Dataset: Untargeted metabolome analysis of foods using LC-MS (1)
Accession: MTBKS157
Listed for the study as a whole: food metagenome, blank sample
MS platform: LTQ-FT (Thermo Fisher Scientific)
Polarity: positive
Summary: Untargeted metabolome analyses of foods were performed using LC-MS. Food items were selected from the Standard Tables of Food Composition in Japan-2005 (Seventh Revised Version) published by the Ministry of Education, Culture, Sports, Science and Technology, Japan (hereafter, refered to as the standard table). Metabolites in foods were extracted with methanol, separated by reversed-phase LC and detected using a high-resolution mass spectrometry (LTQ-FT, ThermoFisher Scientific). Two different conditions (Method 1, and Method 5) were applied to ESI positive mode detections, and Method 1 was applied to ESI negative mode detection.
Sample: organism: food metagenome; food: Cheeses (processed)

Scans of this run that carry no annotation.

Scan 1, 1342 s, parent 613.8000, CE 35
Ion m/z	norm. int.
605.052	8.61
596.492	34.47
595.496	100.00
590.628	14.87
577.432	9.59
568.425	16.76
564.421	14.62
515.415	10.19
512.084	13.75
465.031	8.33

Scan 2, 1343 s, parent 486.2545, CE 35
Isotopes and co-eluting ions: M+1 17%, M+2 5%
Ion m/z	norm. int.
477.058	9.33
468.359	14.26
399.050	22.97
373.361	90.67
339.178	13.42
276.173	43.07
259.152	56.84
258.167	100.00
241.014	17.96
226.133	9.09

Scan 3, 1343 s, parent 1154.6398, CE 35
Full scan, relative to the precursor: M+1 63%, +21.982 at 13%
Ion m/z	norm. int.
1137.660	81.84
1136.681	100.00
1017.701	8.15
920.698	18.98
912.664	10.88
911.573	15.41
894.639	10.35
893.583	17.40
807.603	11.98
677.505	7.39

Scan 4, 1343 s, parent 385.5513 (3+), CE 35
Ion m/z	norm. int.
514.621	29.61
510.516	34.30
505.794	55.96
457.504	100.00
456.798	44.14
448.583	22.73
380.440	37.18
374.694	31.18
371.248	84.28
337.593	53.66

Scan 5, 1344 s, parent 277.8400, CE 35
Ion m/z	norm. int.
272.059	100.00
268.322	9.28
266.124	7.00
260.192	2.56
235.267	2.32
202.034	8.01
200.996	71.24
173.911	2.57
173.094	57.57

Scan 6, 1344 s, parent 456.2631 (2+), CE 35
Ion m/z	norm. int.
775.622	4.57
774.549	12.26
677.535	5.96
448.420	14.79
447.528	100.00
439.373	2.32
438.678	9.82
433.772	3.23
387.961	18.49
235.166	2.79

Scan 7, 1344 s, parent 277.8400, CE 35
Ion m/z	norm. int.
272.947	2.09
271.954	94.04
268.041	12.95
265.889	6.23
229.891	2.01
202.014	4.39
201.052	100.00
174.067	3.89
173.017	60.74
128.837	2.10

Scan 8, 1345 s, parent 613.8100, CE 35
Ion m/z	norm. int.
597.636	21.81
596.601	22.11
595.573	100.00
565.120	17.00
499.660	39.43
486.369	14.73
485.652	22.07
452.228	15.01
437.499	55.08
416.771	17.61

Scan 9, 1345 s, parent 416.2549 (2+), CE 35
Ion m/z	norm. int.
686.559	27.64
685.451	53.61
632.592	35.13
631.498	100.00
614.645	26.76
571.566	27.17
407.563	94.19
398.638	16.81
316.298	13.95
173.090	30.76

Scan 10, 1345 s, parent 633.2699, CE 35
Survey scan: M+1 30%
Ion m/z	norm. int.
616.316	38.35
598.275	42.94
488.175	100.00
487.169	41.19
485.525	63.04
470.206	28.37
469.525	28.37
452.317	25.88
441.191	20.90
355.974	31.08

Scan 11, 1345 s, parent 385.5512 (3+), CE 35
Ion m/z	norm. int.
514.213	18.51
510.100	25.44
505.611	51.37
457.010	100.00
448.083	18.24
380.294	27.64
374.560	25.46
371.247	58.64
343.107	12.24
337.507	45.90

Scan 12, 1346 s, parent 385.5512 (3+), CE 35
Ion m/z	norm. int.
513.607	22.49
509.580	17.94
505.043	36.30
456.571	100.00
447.557	19.51
374.079	19.60
370.648	52.15
342.574	16.82
337.048	32.35
327.753	12.35

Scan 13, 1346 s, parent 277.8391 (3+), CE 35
Ion m/z	norm. int.
372.915	3.82
316.369	100.00
271.995	15.72
201.000	13.11
173.044	9.99

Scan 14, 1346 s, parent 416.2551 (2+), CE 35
Ion m/z	norm. int.
686.554	19.34
685.471	40.33
632.486	23.55
631.490	100.00
614.482	36.50
613.501	17.35
407.997	39.16
407.264	28.08
398.691	19.29
173.063	25.46

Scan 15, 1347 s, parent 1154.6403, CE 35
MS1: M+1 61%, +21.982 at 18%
Ion m/z	norm. int.
1138.760	36.23
1137.677	100.00
1018.681	5.57
921.615	10.44
912.621	13.37
911.599	3.65
895.650	5.07
894.678	11.12
808.519	6.27
678.437	4.21

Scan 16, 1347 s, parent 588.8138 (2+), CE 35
Ion m/z	norm. int.
1039.719	2.46
942.686	11.36
830.657	3.10
829.615	4.82
701.422	4.38
580.128	100.00
571.590	6.87
521.029	6.78
520.411	19.53
235.116	2.64

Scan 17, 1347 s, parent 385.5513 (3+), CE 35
Ion m/z	norm. int.
513.619	27.12
509.570	23.91
505.055	49.32
456.547	100.00
447.536	23.14
374.071	18.65
370.628	41.72
337.026	34.28
327.808	13.57
244.140	15.21

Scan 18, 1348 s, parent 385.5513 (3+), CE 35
Ion m/z	norm. int.
569.685	11.15
513.593	17.54
509.583	19.74
505.094	44.82
456.620	100.00
447.613	17.43
374.042	18.16
370.805	54.64
337.075	36.50
244.212	11.69

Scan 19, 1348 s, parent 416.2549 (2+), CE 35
Ion m/z	norm. int.
703.423	18.29
686.601	26.07
685.468	41.24
632.572	27.05
631.559	100.00
614.511	31.10
407.592	72.75
398.657	18.23
316.432	19.65
173.028	27.47

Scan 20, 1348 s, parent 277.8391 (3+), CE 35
Ion m/z	norm. int.
317.363	2.22
316.365	100.00
271.998	15.75
201.023	12.63
173.043	10.57

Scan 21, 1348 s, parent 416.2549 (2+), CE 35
Ion m/z	norm. int.
703.510	21.73
686.501	24.29
685.498	36.52
632.477	33.52
631.489	100.00
614.479	38.92
571.455	17.71
407.646	74.17
398.556	21.36
173.120	35.74

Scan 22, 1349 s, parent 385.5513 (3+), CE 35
Ion m/z	norm. int.
513.602	42.11
509.536	39.87
505.471	21.68
504.837	38.26
456.982	47.56
456.348	100.00
447.579	29.64
374.019	22.40
370.656	70.12
337.043	61.13

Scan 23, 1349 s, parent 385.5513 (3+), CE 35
Ion m/z	norm. int.
569.577	14.09
513.603	25.10
509.348	22.14
505.034	51.66
496.150	14.15
456.535	100.00
447.563	24.96
374.075	17.53
370.663	65.48
337.038	53.03

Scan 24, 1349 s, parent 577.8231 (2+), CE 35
Ion m/z	norm. int.
920.551	5.78
912.653	4.27
911.571	13.77
894.605	4.73
893.570	11.27
569.086	100.00
560.341	5.66
509.609	25.61
244.198	7.47
235.204	3.23

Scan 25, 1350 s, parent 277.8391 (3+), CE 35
Ion m/z	norm. int.
373.013	3.12
316.402	100.00
271.955	14.62
200.918	11.35
173.010	9.09

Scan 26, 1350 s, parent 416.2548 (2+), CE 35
Ion m/z	norm. int.
703.573	20.98
686.566	20.28
685.541	45.70
632.472	34.30
631.505	100.00
614.481	29.32
613.401	14.70
407.590	67.43
399.091	14.50
173.012	27.00

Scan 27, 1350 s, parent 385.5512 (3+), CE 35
Ion m/z	norm. int.
513.621	30.35
509.338	19.46
505.111	71.58
457.030	72.95
456.376	100.00
447.334	19.10
374.181	36.60
370.846	81.98
337.119	42.55
244.195	23.19

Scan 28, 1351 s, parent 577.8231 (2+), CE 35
Ion m/z	norm. int.
920.532	7.32
912.742	4.61
911.671	14.32
894.703	4.88
893.638	9.85
569.063	100.00
560.324	4.38
509.586	30.69
244.128	8.07
235.200	2.72

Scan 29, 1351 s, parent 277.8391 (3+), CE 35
Ion m/z	norm. int.
373.009	2.73
317.312	2.06
316.382	100.00
271.971	15.21
200.977	11.82
173.106	10.89

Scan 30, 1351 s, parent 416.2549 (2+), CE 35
Ion m/z	norm. int.
686.495	19.47
685.488	42.82
632.528	33.37
631.524	100.00
614.539	38.33
571.436	20.64
408.071	52.00
407.328	32.37
398.634	21.75
173.088	31.93

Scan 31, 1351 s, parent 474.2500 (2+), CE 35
Ion m/z	norm. int.
466.055	24.98
465.227	95.61
456.302	94.53
421.468	70.12
412.663	29.13
342.100	100.00
324.185	22.88
246.255	87.99
245.650	28.05
229.117	33.42

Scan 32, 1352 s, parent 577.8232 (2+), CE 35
Ion m/z	norm. int.
920.573	7.68
912.621	5.09
911.589	13.67
894.666	5.07
893.646	10.25
569.089	100.00
560.428	4.17
509.573	28.74
244.153	8.72
235.203	3.75

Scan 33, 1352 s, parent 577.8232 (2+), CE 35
Ion m/z	norm. int.
920.621	7.75
912.622	5.80
911.636	11.68
894.612	5.33
893.605	8.73
569.988	9.39
569.138	100.00
509.569	24.98
505.080	3.91
244.176	6.52

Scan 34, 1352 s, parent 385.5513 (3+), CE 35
Ion m/z	norm. int.
513.337	21.69
509.576	29.83
505.216	52.93
456.992	41.53
456.377	100.00
447.605	26.29
379.876	26.00
374.132	30.37
370.998	54.39
337.159	43.60

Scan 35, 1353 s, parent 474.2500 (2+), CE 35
Ion m/z	norm. int.
465.377	100.00
456.212	99.80
421.594	54.15
407.567	21.02
403.910	27.76
342.180	69.68
324.194	26.12
262.133	20.90
246.159	90.43
229.118	36.11

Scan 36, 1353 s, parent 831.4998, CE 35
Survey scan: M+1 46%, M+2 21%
Ion m/z	norm. int.
814.600	18.70
813.613	16.74
787.598	5.04
703.568	100.00
686.499	35.38
685.390	4.56
571.553	2.08
458.535	3.15

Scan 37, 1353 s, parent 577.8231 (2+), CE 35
Ion m/z	norm. int.
920.604	8.46
912.610	6.56
911.612	13.49
894.640	4.15
893.656	10.39
569.992	12.34
569.120	100.00
510.082	10.26
509.377	19.45
244.133	7.02

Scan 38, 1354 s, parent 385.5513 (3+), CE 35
Ion m/z	norm. int.
509.639	25.95
505.062	50.15
457.474	14.98
456.535	100.00
379.924	21.37
374.075	24.48
370.671	54.93
337.101	42.21
327.757	13.11
244.154	17.19

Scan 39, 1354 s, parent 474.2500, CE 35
Ion m/z	norm. int.
465.480	79.74
464.814	23.32
457.155	31.15
456.144	84.72
421.290	32.18
412.685	33.33
342.150	66.55
324.060	27.78
246.195	100.00
229.092	32.08

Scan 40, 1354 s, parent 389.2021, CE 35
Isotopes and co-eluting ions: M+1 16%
Ion m/z	norm. int.
371.121	100.00
276.259	3.39
257.095	2.86
147.005	13.28

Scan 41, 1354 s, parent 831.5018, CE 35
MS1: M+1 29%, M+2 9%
Ion m/z	norm. int.
814.612	34.03
813.676	15.19
704.451	2.07
703.461	100.00
686.548	32.52
685.635	5.38
571.541	6.30
458.273	3.30

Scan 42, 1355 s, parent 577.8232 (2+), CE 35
Ion m/z	norm. int.
920.603	8.01
912.612	6.64
911.627	13.01
894.608	5.49
893.624	11.00
569.966	9.36
569.127	100.00
560.552	5.71
509.574	26.88
244.218	8.25

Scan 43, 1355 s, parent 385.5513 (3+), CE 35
Ion m/z	norm. int.
509.528	27.44
505.147	61.57
457.029	47.27
456.344	100.00
447.586	21.84
379.838	19.90
374.218	32.76
370.710	83.01
337.125	51.37
244.257	20.57

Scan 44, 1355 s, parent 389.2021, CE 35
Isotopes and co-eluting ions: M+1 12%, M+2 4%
Ion m/z	norm. int.
371.154	100.00
353.283	2.48
276.223	3.23
257.033	2.52
147.022	13.01
129.992	2.22

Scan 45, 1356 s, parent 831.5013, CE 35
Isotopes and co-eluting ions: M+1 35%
Ion m/z	norm. int.
814.649	25.93
813.654	18.69
796.731	3.34
787.710	3.46
703.518	100.00
686.644	24.72
685.699	7.45
571.380	3.61
458.401	3.48

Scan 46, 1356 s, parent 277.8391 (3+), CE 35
Ion m/z	norm. int.
373.002	3.01
317.359	4.09
316.400	100.00
271.994	20.85
201.071	12.93
173.060	8.89

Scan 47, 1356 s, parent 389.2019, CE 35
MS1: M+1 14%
Ion m/z	norm. int.
371.241	100.00
353.319	2.76
276.200	2.91
147.029	11.68

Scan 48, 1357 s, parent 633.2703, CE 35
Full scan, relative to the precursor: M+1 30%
Ion m/z	norm. int.
615.268	62.50
597.255	13.49
487.111	100.00
469.187	70.31
451.174	24.72
441.067	12.56
423.218	13.50
374.048	17.47
356.040	15.89
260.154	11.33

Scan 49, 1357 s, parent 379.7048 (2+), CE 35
Ion m/z	norm. int.
574.373	100.00
460.381	34.11
456.531	11.77
370.786	17.77
336.993	11.30
327.802	9.84
299.147	15.09
287.664	15.61
185.064	23.28
157.007	10.33

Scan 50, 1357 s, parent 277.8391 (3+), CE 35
Ion m/z	norm. int.
373.048	2.22
317.308	4.18
316.406	100.00
271.986	16.24
200.969	12.42
173.100	9.23

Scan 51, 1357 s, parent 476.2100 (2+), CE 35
Ion m/z	norm. int.
688.342	16.20
649.424	7.73
467.567	56.79
457.144	11.56
444.056	8.23
410.784	17.29
402.183	11.24
389.381	100.00
380.853	13.92
342.248	8.01

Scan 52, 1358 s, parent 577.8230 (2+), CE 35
Ion m/z	norm. int.
921.670	4.62
920.653	6.74
912.627	6.42
911.583	11.70
893.651	8.55
570.063	16.69
569.118	100.00
510.489	4.38
509.530	26.86
244.131	7.16

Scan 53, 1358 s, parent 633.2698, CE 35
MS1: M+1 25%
Ion m/z	norm. int.
615.218	69.29
487.161	100.00
469.128	89.36
459.124	11.34
451.198	15.72
441.062	18.41
423.244	10.58
374.123	15.76
356.103	15.52
260.174	11.21

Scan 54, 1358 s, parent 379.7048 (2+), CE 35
Ion m/z	norm. int.
611.429	6.37
575.383	12.47
574.369	100.00
460.282	37.65
456.527	7.09
370.707	9.64
299.148	17.75
287.691	12.49
184.957	22.50
157.047	9.37

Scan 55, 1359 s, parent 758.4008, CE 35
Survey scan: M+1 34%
Ion m/z	norm. int.
740.437	23.32
722.598	9.88
611.475	11.50
576.523	8.65
574.380	40.75
460.337	100.00
442.392	10.80
427.438	14.45
313.261	36.99
276.242	11.79

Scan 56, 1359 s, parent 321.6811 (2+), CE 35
Ion m/z	norm. int.
450.240	86.08
422.118	9.77
385.355	65.97
313.316	11.38
312.702	100.00
305.224	3.16
304.328	6.71
240.105	39.45
193.211	7.21
175.110	41.02

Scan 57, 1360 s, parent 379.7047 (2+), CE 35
Ion m/z	norm. int.
698.419	4.87
575.303	5.26
574.361	100.00
460.345	32.52
456.416	4.01
370.801	10.04
299.075	14.59
287.660	13.24
184.979	19.20
157.088	7.97

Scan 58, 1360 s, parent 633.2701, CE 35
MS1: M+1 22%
Ion m/z	norm. int.
615.346	54.98
614.712	15.86
597.250	14.10
487.216	100.00
469.087	73.24
451.127	18.77
441.029	11.90
423.197	13.35
374.143	13.43
356.160	16.13

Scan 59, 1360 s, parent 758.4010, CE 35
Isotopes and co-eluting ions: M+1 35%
Ion m/z	norm. int.
740.555	19.20
722.519	11.47
611.269	17.93
574.437	45.09
557.351	8.75
551.504	9.43
483.231	11.72
460.302	100.00
427.251	12.07
313.251	34.11

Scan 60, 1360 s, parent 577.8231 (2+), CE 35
Ion m/z	norm. int.
921.570	4.18
920.541	8.28
912.661	6.83
911.546	14.22
894.670	5.57
893.654	8.41
570.154	17.58
569.151	100.00
509.586	28.39
244.140	6.76

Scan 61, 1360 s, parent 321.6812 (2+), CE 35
Ion m/z	norm. int.
450.250	100.00
422.211	12.10
385.400	52.25
313.404	8.61
312.709	82.28
305.276	3.11
304.001	7.78
240.118	29.81
193.237	3.67
175.161	39.53

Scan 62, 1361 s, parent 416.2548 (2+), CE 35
Ion m/z	norm. int.
686.498	43.95
685.464	48.95
632.468	67.53
631.515	100.00
614.507	45.48
408.467	43.82
407.687	80.96
400.436	58.89
304.198	90.23
286.214	38.06

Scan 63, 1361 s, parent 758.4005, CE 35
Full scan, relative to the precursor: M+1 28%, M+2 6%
Ion m/z	norm. int.
740.402	29.25
723.517	10.50
722.480	10.75
611.265	21.08
574.468	47.19
556.356	9.81
466.252	12.89
460.387	100.00
427.407	10.16
313.261	35.64

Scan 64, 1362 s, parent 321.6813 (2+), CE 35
Ion m/z	norm. int.
450.151	94.68
422.077	9.85
385.368	57.47
313.903	4.38
312.726	100.00
305.312	2.49
257.933	3.43
240.096	26.29
193.143	3.58
175.044	36.08

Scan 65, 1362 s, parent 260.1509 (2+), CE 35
Ion m/z	norm. int.
406.296	100.00
388.291	22.22
370.293	10.70
278.086	13.55
251.614	17.79
242.148	7.57
237.285	22.89
227.503	16.74
213.324	21.97
150.111	7.50

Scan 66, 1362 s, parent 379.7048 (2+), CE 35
Ion m/z	norm. int.
611.431	6.26
575.355	25.12
574.355	100.00
461.360	6.00
460.368	34.03
370.941	7.64
299.095	18.74
287.719	11.30
184.956	20.39
156.979	8.45

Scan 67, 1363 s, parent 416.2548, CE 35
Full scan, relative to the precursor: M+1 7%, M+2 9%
Ion m/z	norm. int.
408.439	25.02
407.718	35.50
400.282	93.16
399.166	28.03
304.289	100.00
287.268	27.05
286.257	45.39
269.177	10.12
173.103	15.42
157.099	11.42

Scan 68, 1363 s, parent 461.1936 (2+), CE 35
Ion m/z	norm. int.
554.477	2.12
452.419	3.61
412.432	100.00
403.486	8.26
377.815	2.47

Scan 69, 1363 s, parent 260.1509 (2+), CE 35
Ion m/z	norm. int.
406.250	100.00
388.316	25.22
370.256	12.50
278.174	15.66
251.582	13.81
242.147	7.15
237.344	23.14
227.516	14.20
213.270	20.59
150.014	6.81

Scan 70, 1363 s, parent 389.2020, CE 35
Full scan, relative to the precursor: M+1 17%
Ion m/z	norm. int.
381.224	8.80
372.268	100.00
371.420	21.63
358.331	3.12
229.009	5.33
201.101	6.02
148.096	4.75
146.953	10.44
129.903	3.51

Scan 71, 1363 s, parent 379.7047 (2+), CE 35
Ion m/z	norm. int.
611.426	4.44
575.392	30.86
574.347	100.00
461.424	7.71
460.315	33.74
371.013	8.31
299.102	15.86
287.855	19.68
185.041	23.40
156.994	9.86

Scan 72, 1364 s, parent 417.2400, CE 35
Ion m/z	norm. int.
407.745	22.53
400.413	93.60
398.765	10.14
304.257	100.00
287.267	14.73
286.200	43.48
269.113	14.28
241.169	9.86
173.111	13.99
157.032	13.56

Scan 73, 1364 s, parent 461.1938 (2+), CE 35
Ion m/z	norm. int.
766.378	2.68
554.430	2.30
452.229	3.43
412.424	100.00
403.962	2.71
403.353	7.73
377.849	2.29

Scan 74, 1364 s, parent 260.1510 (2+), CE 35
Ion m/z	norm. int.
407.266	7.49
406.237	100.00
388.302	26.90
370.301	13.46
278.115	16.77
251.552	13.60
237.373	21.84
227.529	17.50
213.222	20.12
129.083	7.33

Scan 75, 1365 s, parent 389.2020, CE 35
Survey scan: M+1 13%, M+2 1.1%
Ion m/z	norm. int.
381.320	5.90
372.214	61.72
371.206	100.00
354.227	2.50
353.135	2.31
229.091	3.51
201.071	2.36
147.969	2.89
146.969	16.74
130.026	2.42

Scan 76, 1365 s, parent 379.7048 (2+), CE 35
Ion m/z	norm. int.
611.316	5.96
575.390	26.71
574.373	100.00
461.437	5.75
460.365	37.84
370.940	9.61
299.119	15.88
287.774	18.49
184.954	18.35
157.074	8.28

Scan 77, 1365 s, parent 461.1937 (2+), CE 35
Ion m/z	norm. int.
766.331	3.31
554.369	2.71
452.436	3.34
412.936	24.30
412.324	100.00
403.477	10.99
378.019	2.49

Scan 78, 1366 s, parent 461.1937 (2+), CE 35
Ion m/z	norm. int.
766.443	2.33
452.442	4.26
413.409	3.75
412.484	100.00
403.967	3.40
403.323	4.12
377.963	2.15

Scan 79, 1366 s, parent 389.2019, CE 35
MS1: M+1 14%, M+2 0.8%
Ion m/z	norm. int.
381.270	9.61
372.228	100.00
371.225	73.14
354.299	3.14
229.014	4.36
201.163	4.09
148.039	6.05
147.010	15.21

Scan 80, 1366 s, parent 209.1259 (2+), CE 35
Ion m/z	norm. int.
286.178	49.05
200.016	100.00
191.055	2.58
187.078	2.67
186.001	27.49
177.059	7.97
132.020	6.71
86.008	3.69

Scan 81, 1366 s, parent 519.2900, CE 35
Ion m/z	norm. int.
502.362	28.05
501.362	23.79
484.357	10.94
370.296	100.00
354.222	17.64
278.096	84.67
261.168	55.62
260.127	84.57
259.116	18.37
242.148	25.76

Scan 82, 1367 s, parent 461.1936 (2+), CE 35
Ion m/z	norm. int.
452.374	3.14
412.526	100.00
403.477	7.52

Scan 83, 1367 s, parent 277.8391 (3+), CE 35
Ion m/z	norm. int.
372.805	2.01
316.330	100.00
271.917	14.17
200.968	11.51
173.142	11.52

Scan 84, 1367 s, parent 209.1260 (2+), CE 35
Ion m/z	norm. int.
286.209	46.92
199.984	100.00
190.848	5.30
185.969	28.52
177.040	5.37
132.069	5.48
85.989	3.17

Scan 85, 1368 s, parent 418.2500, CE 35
Ion m/z	norm. int.
401.300	23.02
400.305	89.60
305.203	16.93
304.186	100.00
287.227	26.95
286.202	44.73
269.188	15.37
241.243	10.17
227.120	6.40
156.971	9.91

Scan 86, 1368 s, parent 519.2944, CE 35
Ion m/z	norm. int.
502.273	28.37
501.158	26.51
484.339	20.07
370.257	95.61
354.247	19.56
278.214	95.26
261.165	45.48
260.146	100.00
259.120	17.69
242.092	31.35

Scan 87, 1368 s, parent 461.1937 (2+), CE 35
Ion m/z	norm. int.
766.369	2.26
452.449	3.45
413.385	4.76
412.451	100.00
403.493	6.82
378.059	2.44

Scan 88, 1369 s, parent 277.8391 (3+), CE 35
Ion m/z	norm. int.
372.887	2.26
316.343	100.00
271.974	14.47
201.051	11.19
173.026	9.10

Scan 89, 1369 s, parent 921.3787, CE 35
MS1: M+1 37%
Ion m/z	norm. int.
903.494	2.34
823.499	100.00
805.552	2.49
766.519	2.97
754.536	2.92

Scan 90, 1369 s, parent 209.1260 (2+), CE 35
Ion m/z	norm. int.
286.205	48.34
200.028	100.00
190.823	4.31
185.984	30.10
177.194	5.40
132.061	5.76
86.065	3.06

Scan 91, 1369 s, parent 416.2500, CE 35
Ion m/z	norm. int.
408.369	17.00
400.434	100.00
399.759	21.30
316.392	49.93
304.233	72.61
287.288	17.55
286.326	35.21
269.201	11.23
201.017	29.22
173.108	76.90

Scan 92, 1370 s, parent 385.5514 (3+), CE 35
Ion m/z	norm. int.
513.602	22.12
509.570	20.34
505.011	42.31
456.511	100.00
447.545	16.98
373.881	27.29
370.630	53.91
337.059	33.08
327.646	12.68
244.190	15.33

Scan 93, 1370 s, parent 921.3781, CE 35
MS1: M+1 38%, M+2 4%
Ion m/z	norm. int.
903.478	5.03
823.564	100.00
805.495	2.64
766.465	4.05
754.560	4.12
686.554	2.57

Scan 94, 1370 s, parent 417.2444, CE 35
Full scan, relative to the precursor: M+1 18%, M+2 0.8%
Ion m/z	norm. int.
401.282	25.71
400.321	90.23
399.471	10.62
305.179	16.70
304.222	100.00
287.231	23.46
286.250	42.02
269.160	12.33
241.160	8.87
157.075	11.72

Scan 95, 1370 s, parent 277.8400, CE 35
Ion m/z	norm. int.
271.968	100.00
268.925	2.31
265.921	5.48
201.977	5.10
200.994	93.95
174.106	4.97
173.108	61.82

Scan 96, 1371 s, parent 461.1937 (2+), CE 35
Ion m/z	norm. int.
452.543	2.67
413.366	10.58
412.628	100.00
403.676	8.37
378.046	3.26

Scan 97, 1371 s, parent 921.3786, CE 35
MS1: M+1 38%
Ion m/z	norm. int.
903.433	4.32
823.487	100.00
766.334	4.21
754.504	3.17
686.429	2.39
554.446	2.04

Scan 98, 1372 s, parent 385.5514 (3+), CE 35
Ion m/z	norm. int.
513.313	18.71
509.590	20.96
505.027	40.48
456.493	100.00
447.500	21.17
373.942	29.17
370.661	53.56
336.981	38.53
327.827	14.05
244.130	14.87

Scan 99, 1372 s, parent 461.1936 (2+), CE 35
Ion m/z	norm. int.
452.467	3.49
413.439	10.80
412.594	100.00
403.635	7.50

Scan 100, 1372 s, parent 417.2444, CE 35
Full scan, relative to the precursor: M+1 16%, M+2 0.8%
Ion m/z	norm. int.
401.285	24.30
400.299	88.04
305.189	18.12
304.244	100.00
287.239	24.07
286.215	46.22
269.212	14.05
241.210	9.58
227.184	7.03
157.039	11.05

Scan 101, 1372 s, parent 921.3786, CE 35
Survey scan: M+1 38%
Ion m/z	norm. int.
904.408	3.77
903.517	4.61
824.547	100.00
823.500	89.84
806.564	2.26
767.496	4.27
766.390	5.44
755.559	2.64
754.499	4.46
554.591	2.63

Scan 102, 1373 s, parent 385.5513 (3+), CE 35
Ion m/z	norm. int.
513.582	25.49
509.571	23.56
505.001	50.59
456.523	100.00
447.515	28.59
374.139	14.89
370.681	52.54
337.059	43.19
327.845	14.01
244.114	15.25

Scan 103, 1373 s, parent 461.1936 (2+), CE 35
Ion m/z	norm. int.
452.522	3.24
413.406	8.16
412.522	100.00
403.602	6.40

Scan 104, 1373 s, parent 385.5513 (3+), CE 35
Ion m/z	norm. int.
513.609	25.34
509.628	30.22
505.487	20.74
504.867	36.33
496.108	17.19
456.631	100.00
447.604	19.37
374.139	32.47
370.722	62.11
337.046	43.63

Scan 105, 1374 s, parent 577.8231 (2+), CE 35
Ion m/z	norm. int.
1017.695	3.40
920.674	6.72
912.662	6.13
911.572	12.73
893.559	10.46
569.097	100.00
560.179	5.98
509.628	31.20
504.958	3.64
244.208	7.78

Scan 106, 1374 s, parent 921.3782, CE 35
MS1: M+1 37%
Ion m/z	norm. int.
904.517	3.98
903.496	2.21
824.536	100.00
823.501	66.75
806.455	2.65
767.462	3.27
766.511	3.02
755.511	2.03
754.498	3.34

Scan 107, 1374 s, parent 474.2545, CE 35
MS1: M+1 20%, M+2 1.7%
Ion m/z	norm. int.
457.279	14.92
456.212	79.64
439.171	12.59
424.897	14.59
342.146	79.83
324.002	19.26
297.160	5.22
262.107	6.70
246.098	100.00
229.119	30.74

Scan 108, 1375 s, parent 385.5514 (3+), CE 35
Ion m/z	norm. int.
569.521	11.19
513.636	24.72
509.550	23.29
505.060	46.90
456.530	100.00
447.566	20.00
370.749	61.33
342.704	14.18
337.050	37.94
244.177	12.98

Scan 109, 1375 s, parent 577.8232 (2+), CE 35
Ion m/z	norm. int.
920.687	8.20
912.622	7.84
911.644	10.75
894.668	3.95
893.553	10.33
569.090	100.00
560.730	3.91
509.574	32.67
244.139	10.30
235.198	4.26

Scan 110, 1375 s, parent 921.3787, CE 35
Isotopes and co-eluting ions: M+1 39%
Ion m/z	norm. int.
904.516	3.77
903.522	4.03
824.532	100.00
823.520	97.75
767.475	2.97
766.443	4.42
755.574	2.61
754.423	4.51
555.450	2.83
554.376	2.58

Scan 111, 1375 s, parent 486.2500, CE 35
Ion m/z	norm. int.
468.283	11.42
373.306	100.00
339.217	12.94
321.134	5.25
276.179	42.87
259.183	52.39
258.146	75.93
241.164	21.94
226.227	6.48
211.000	9.10

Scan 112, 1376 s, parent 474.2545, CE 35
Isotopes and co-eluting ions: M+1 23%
Ion m/z	norm. int.
457.286	12.60
456.197	77.29
439.261	13.01
438.205	8.98
425.377	5.04
342.064	68.02
324.071	29.71
297.168	4.84
246.124	100.00
229.151	28.39

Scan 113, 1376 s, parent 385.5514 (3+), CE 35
Ion m/z	norm. int.
509.423	13.12
505.535	20.92
504.888	26.49
456.540	100.00
447.623	24.84
374.073	22.00
370.711	59.91
342.880	11.44
337.241	37.28
244.172	15.95

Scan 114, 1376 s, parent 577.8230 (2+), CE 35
Ion m/z	norm. int.
920.608	7.50
912.680	5.47
911.558	17.29
894.696	4.99
893.597	8.51
569.156	100.00
560.639	7.97
509.973	6.63
509.357	25.95
244.173	7.46

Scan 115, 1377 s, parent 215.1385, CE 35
Ion m/z	norm. int.
115.923	100.00

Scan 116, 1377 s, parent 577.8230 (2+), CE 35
Ion m/z	norm. int.
920.626	7.01
912.620	5.23
911.579	13.54
894.634	4.59
893.576	8.31
569.991	13.37
569.117	100.00
560.511	5.89
509.573	31.15
244.086	6.78

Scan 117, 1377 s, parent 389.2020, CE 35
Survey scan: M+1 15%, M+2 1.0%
Ion m/z	norm. int.
371.153	100.00
353.188	2.98
146.966	14.48

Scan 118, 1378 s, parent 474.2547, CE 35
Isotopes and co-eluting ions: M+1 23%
Ion m/z	norm. int.
457.247	11.47
456.214	86.47
439.203	14.36
438.212	8.73
424.818	9.94
342.047	72.61
324.108	30.57
297.221	5.38
246.193	100.00
229.051	32.50
